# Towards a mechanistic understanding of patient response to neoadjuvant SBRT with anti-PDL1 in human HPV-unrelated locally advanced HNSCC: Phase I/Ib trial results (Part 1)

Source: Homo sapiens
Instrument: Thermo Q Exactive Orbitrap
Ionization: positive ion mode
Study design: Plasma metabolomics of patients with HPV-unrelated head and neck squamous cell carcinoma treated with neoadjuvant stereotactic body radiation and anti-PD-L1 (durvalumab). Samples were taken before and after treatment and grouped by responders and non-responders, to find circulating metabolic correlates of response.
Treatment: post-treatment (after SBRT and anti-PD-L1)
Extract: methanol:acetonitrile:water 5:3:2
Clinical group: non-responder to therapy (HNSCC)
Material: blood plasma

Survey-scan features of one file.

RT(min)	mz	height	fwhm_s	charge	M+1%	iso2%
1.23	122.071	4.5e4	42	-	-	-
1.23	520.138	4.1e4	4	-	-	-
1.23	110.072	3.4e4	5	-	-	-
1.24	129.066	2.4e5	16	-	-	-
1.24	295.931	1.7e5	2	-	-	-
1.24	290.302	1.6e5	4	-	-	-
1.24	149.060	8.8e4	19	-	-	-
1.24	175.533	8.2e4	4	-	-	-
1.24	264.180	5.3e4	28	-	-	-
1.24	171.138	4.6e4	40	-	-	-
1.24	137.059	4.5e4	41	-	-	-
1.24	126.091	4.3e4	5	-	-	-
1.24	120.066	3.8e4	6	-	-	-
1.24	168.123	3.7e4	26	-	-	-
1.24	578.098	3.6e4	6	-	-	-
1.24	97.065	3.4e4	3	-	-	-
1.24	227.164	3.3e4	4	-	-	-
1.24	73.399	2.5e4	4	-	-	-
1.25	173.030	3.3e4	2	-	-	-
1.25	140.011	3.0e4	3	-	-	-
1.25	146.053	7.1e4	38	-	-	-
1.25	126.066	4.3e4	11	-	-	-
1.25	139.086	4.1e4	27	-	-	-
1.25	141.054	3.9e4	5	-	-	-
1.26	129.055	1.6e5	39	-	-	-
1.26	237.122	6.6e4	8	-	-	-
1.26	704.211	5.0e4	31	-	-	-
1.26	154.122	4.7e4	4	-	-	-
1.26	318.059	4.4e4	7	-	-	-
1.26	667.174	3.9e4	4	-	-	-
1.26	684.201	3.9e4	2	-	-	-
1.26	71.050	3.4e4	6	-	-	-
1.26	241.074	2.7e4	4	-	-	-
1.26	703.213	6.7e4	9	-	-	-
1.26	131.049	4.4e4	18	-	-	-
1.26	594.158	3.1e4	5	-	-	-
1.26	232.155	2.7e4	2	-	-	-
1.27	354.040	7.0e4	9	-	-	-
1.27	390.111	6.8e4	32	-	-	-
1.27	470.180	6.6e4	6	-	-	-
1.27	234.995	5.0e4	10	-	-	-
1.27	137.096	4.3e4	10	-	-	-
1.27	185.117	3.5e4	3	-	-	-
1.27	872.184	2.4e5	12	1	45	-
1.27	249.108	2.0e5	17	-	-	-
1.27	304.175	1.7e5	25	-	-	-
1.27	132.068	1.2e5	5	-	-	-
1.27	814.178	1.2e5	6	-	-	-
1.27	98.014	9.2e4	19	-	-	-
1.27	355.011	8.2e4	13	-	-	-
1.27	583.207	8.2e4	22	-	-	-
1.27	629.151	7.7e4	4	-	-	-
1.27	141.091	7.3e4	40	-	-	-
1.27	610.183	6.5e4	32	-	-	-
1.27	167.106	6.1e4	3	-	-	-
1.27	332.119	6.0e4	29	-	-	-
1.27	350.119	6.0e4	6	-	-	-
1.27	123.117	5.1e4	39	-	-	-
1.27	171.101	5.0e4	39	-	-	-
1.27	177.058	4.9e4	2	-	-	-
1.27	140.961	4.0e4	3	-	-	-
1.27	133.050	3.7e4	2	-	-	-
1.27	180.065	3.6e4	2	-	-	-
1.27	101.035	3.4e4	4	-	-	-
1.28	350.015	5.4e4	8	-	-	-
1.28	180.101	4.2e4	3	-	-	-
1.28	233.138	4.2e4	34	-	-	-
1.28	209.153	3.8e4	13	-	-	-
1.28	107.086	3.4e4	3	-	-	-
1.28	131.070	3.1e4	4	-	-	-
1.28	242.982	3.0e4	3	-	-	-
1.28	357.008	6.2e4	7	-	-	-
1.28	110.009	2.7e4	2	-	-	-
1.29	181.122	5.4e4	5	-	-	-
1.29	115.059	4.1e4	3	-	-	-
1.29	147.065	4.0e4	32	-	-	-
1.29	151.061	3.9e4	4	-	-	-
1.29	144.982	2.9e4	2	-	-	-
1.29	109.076	2.8e4	1	-	-	-
1.29	185.081	2.8e4	2	-	-	-
1.29	124.039	3.0e5	3	-	-	-
1.29	295.935	7.1e4	2	-	-	-
1.29	111.092	6.2e4	47	-	-	-
1.29	116.053	6.1e4	40	-	-	-
1.29	101.048	5.0e4	6	-	-	-
1.29	115.050	4.9e4	37	-	-	-
1.29	901.234	4.5e4	3	-	-	-
1.29	130.077	4.3e4	9	-	-	-
1.29	203.102	4.1e4	3	-	-	-
1.29	103.054	3.8e4	3	-	-	-
1.29	149.071	3.7e4	5	-	-	-
1.29	133.101	2.8e4	2	-	-	-
1.30	167.055	2.1e5	56	-	-	-
1.30	295.921	1.3e5	4	-	-	-
1.30	139.112	8.2e4	9	-	-	-
1.30	204.086	6.5e4	7	-	-	-
1.30	332.205	6.2e4	7	-	-	-
1.30	199.169	5.5e4	44	-	-	-
1.30	83.038	4.9e4	3	-	-	-
1.30	99.081	4.9e4	10	-	-	-
1.30	127.112	4.8e4	38	-	-	-
1.30	299.257	4.8e4	15	-	-	-
1.30	185.128	4.7e4	8	-	-	-
1.30	235.190	4.7e4	7	-	-	-
1.30	194.081	4.0e4	4	-	-	-
1.30	191.091	4.0e4	5	-	-	-
1.30	222.112	3.9e4	5	-	-	-
1.30	857.218	3.5e4	3	-	-	-
1.30	207.032	3.3e4	3	-	-	-
1.30	163.111	3.3e4	3	-	-	-
1.30	113.096	3.0e4	4	-	-	-
1.31	84.081	2.9e5	5	-	-	-
1.31	75.056	1.9e5	40	-	-	-
1.31	200.201	3.8e4	4	-	-	-
1.31	146.060	3.7e4	8	-	-	-
1.31	221.117	3.3e4	5	-	-	-
1.31	164.070	3.2e4	5	-	-	-
1.31	184.096	3.1e4	4	-	-	-
1.31	85.077	2.8e5	8	-	-	-
1.31	292.963	2.0e5	6	-	-	-
1.31	298.081	9.3e4	10	-	-	-
1.31	640.104	6.1e4	13	-	-	-
1.31	112.087	5.5e4	8	-	-	-
1.31	183.138	4.8e4	3	-	-	-
1.31	183.101	4.4e4	3	-	-	-
1.31	181.026	4.2e4	2	-	-	-
1.31	140.034	4.0e4	22	-	-	-
1.31	211.168	3.3e4	5	-	-	-
1.31	144.138	3.3e4	6	-	-	-
1.31	174.128	3.0e4	4	-	-	-
1.31	128.082	2.9e4	3	-	-	-
1.31	81.034	2.6e4	4	-	-	-
1.32	195.101	4.0e4	12	-	-	-
1.32	287.149	6.3e4	12	-	-	-
1.33	116.071	2.7e5	1	-	-	-
1.33	124.039	2.7e5	2	-	-	-
1.33	94.046	2.5e5	6	-	-	-
1.33	629.194	1.8e5	44	-	-	-
1.33	129.046	1.1e5	3	-	-	-
1.33	73.399	7.5e4	5	-	-	-
1.33	636.103	5.9e4	10	-	-	-
1.33	94.066	4.2e4	11	-	-	-
1.33	200.091	3.1e4	2	-	-	-
1.34	73.533	9.1e4	3	-	-	-
1.34	921.193	6.5e4	9	-	-	-
1.34	634.104	6.4e4	6	-	-	-
1.34	100.112	5.6e4	14	-	-	-
1.34	203.066	5.4e4	7	-	-	-
1.34	175.012	5.2e4	2	-	-	-
1.34	195.138	5.2e4	6	-	-	-
1.34	173.117	5.0e4	43	-	-	-
1.34	198.992	4.5e4	3	-	-	-
1.34	124.059	3.7e4	4	-	-	-
1.34	173.514	8.2e4	6	-	-	-
1.34	481.157	4.8e4	35	-	-	-
1.34	86.062	4.3e4	3	-	-	-
1.35	90.056	2.7e5	5	-	-	-
1.35	219.122	1.8e5	9	-	-	-
1.35	349.018	1.7e5	7	-	-	-
1.35	73.399	8.2e4	3	-	-	-
1.35	704.212	5.4e4	4	-	-	-
1.35	156.077	3.8e4	2	-	-	-
1.35	135.117	2.8e4	3	-	-	-
1.35	293.228	1.7e5	2	-	-	-
1.35	149.045	1.3e5	60	-	-	-
1.36	447.117	6.8e4	3	-	-	-
1.36	955.199	6.4e4	6	-	-	-
1.36	159.036	5.6e4	4	-	-	-
1.36	158.538	4.0e4	10	-	-	-
1.36	182.081	3.7e4	3	-	-	-
1.37	124.039	2.6e5	1	-	-	-
1.37	143.034	2.4e5	69	-	-	-
1.37	103.039	1.3e5	15	-	-	-
1.37	87.045	9.9e4	54	-	-	-
1.37	122.060	6.4e4	4	-	-	-
1.37	125.060	5.8e4	23	-	-	-
1.37	631.193	5.5e4	2	-	-	-
1.37	162.076	5.2e4	2	-	-	-
1.37	69.071	4.2e4	5	-	-	-
1.37	74.061	3.0e5	2	-	-	-
1.37	248.095	2.0e5	8	-	-	-
1.37	138.066	3.6e4	4	-	-	-
1.37	109.029	3.2e4	3	-	-	-
1.38	129.066	2.6e5	9	-	-	-
1.38	65.425	1.4e5	11	-	-	-
1.38	73.399	1.1e5	4	-	-	-
1.38	111.044	1.0e5	45	-	-	-
1.38	112.039	6.6e4	5	-	-	-
1.38	69.034	5.9e4	5	-	-	-
1.38	83.536	3.8e4	2	-	-	-
1.38	94.547	3.5e4	2	-	-	-
1.38	97.040	3.2e4	2	-	-	-
1.38	72.082	2.2e5	21	-	-	-
1.38	931.192	1.8e5	11	1	37	-
1.38	255.231	1.5e5	60	-	-	-
1.38	297.107	1.1e5	11	-	-	-
1.38	225.042	8.6e4	13	-	-	-
1.38	191.091	7.7e4	5	-	-	-
1.38	101.048	7.6e4	9	-	-	-
1.38	112.051	7.5e4	4	-	-	-
